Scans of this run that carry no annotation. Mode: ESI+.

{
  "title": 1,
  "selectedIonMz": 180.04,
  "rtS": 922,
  "Mz": [116.0022, 105.0331, 97.9910, 56.9652],
  "i": [4.8, 23.1, 11.1, 100.0]
}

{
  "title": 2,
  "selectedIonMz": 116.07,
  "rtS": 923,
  "Mz": [59.0731, 58.0656],
  "i": [49.2, 100.0]
}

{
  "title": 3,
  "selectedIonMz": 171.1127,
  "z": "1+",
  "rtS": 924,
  "Mz": [171.1131, 125.1075, 108.0804, 89.0709, 84.0809, 83.0851, 72.0444, 57.0577, 55.0546],
  "i": [77.2, 100.0, 9.6, 15.6, 9.5, 4.2, 30.8, 9.9, 13.5]
}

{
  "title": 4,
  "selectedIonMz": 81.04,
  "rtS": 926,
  "Mz": [77.8966, 54.0343, 53.9977],
  "i": [6.9, 100.0, 34.9]
}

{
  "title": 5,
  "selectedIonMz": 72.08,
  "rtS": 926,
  "Mz": [72.0810, 57.0578, 55.0547],
  "i": [100.0, 18.4, 36.9]
}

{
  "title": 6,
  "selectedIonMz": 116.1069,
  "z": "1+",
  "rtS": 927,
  "Mz": [116.1066, 59.0731, 58.0656],
  "i": [100.0, 24.0, 57.9]
}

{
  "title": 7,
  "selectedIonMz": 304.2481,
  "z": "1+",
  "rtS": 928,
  "Mz": [199.1681, 111.1163, 69.0700, 55.0547, 53.0027],
  "i": [12.8, 100.0, 75.7, 11.7, 5.3]
}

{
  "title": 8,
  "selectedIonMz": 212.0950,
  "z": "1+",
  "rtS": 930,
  "Mz": [212.0957, 168.0677, 123.0109, 90.0915, 88.0753, 72.0807, 70.0649, 59.0493, 58.0653, 53.0023],
  "i": [100.0, 4.1, 12.2, 7.9, 3.1, 8.8, 0.8, 2.2, 14.7, 1.9]
}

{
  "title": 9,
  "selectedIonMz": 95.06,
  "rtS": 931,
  "Mz": [95.0600, 68.0496, 54.0342, 53.9978],
  "i": [100.0, 11.8, 31.7, 74.2]
}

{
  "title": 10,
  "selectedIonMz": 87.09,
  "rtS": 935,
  "Mz": [87.0918, 70.0650, 58.0650, 53.0389],
  "i": [11.9, 100.0, 5.2, 12.1]
}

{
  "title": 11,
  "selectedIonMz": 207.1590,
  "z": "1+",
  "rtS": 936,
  "Mz": [151.0958, 145.1222, 144.9416, 143.0309, 133.0858, 101.0964, 89.0596, 83.0858, 57.0700, 55.0546],
  "i": [7.4, 5.1, 4.7, 6.9, 20.0, 18.5, 100.0, 4.3, 29.6, 11.3]
}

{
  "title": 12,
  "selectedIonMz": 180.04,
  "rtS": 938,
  "Mz": [116.0023, 105.0334, 97.9910, 70.0655, 56.9652],
  "i": [6.5, 21.2, 5.6, 4.4, 100.0]
}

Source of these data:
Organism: Homo sapiens
Mass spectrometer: Q Exactive
Clinical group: resistant hypertension patients
Extract: chloroform/methanol/water (1:3:1)
Method: pHILIC, Q Exactive, positive mode MS/MS
Material: urine
Smoking: ExSmoker
Project: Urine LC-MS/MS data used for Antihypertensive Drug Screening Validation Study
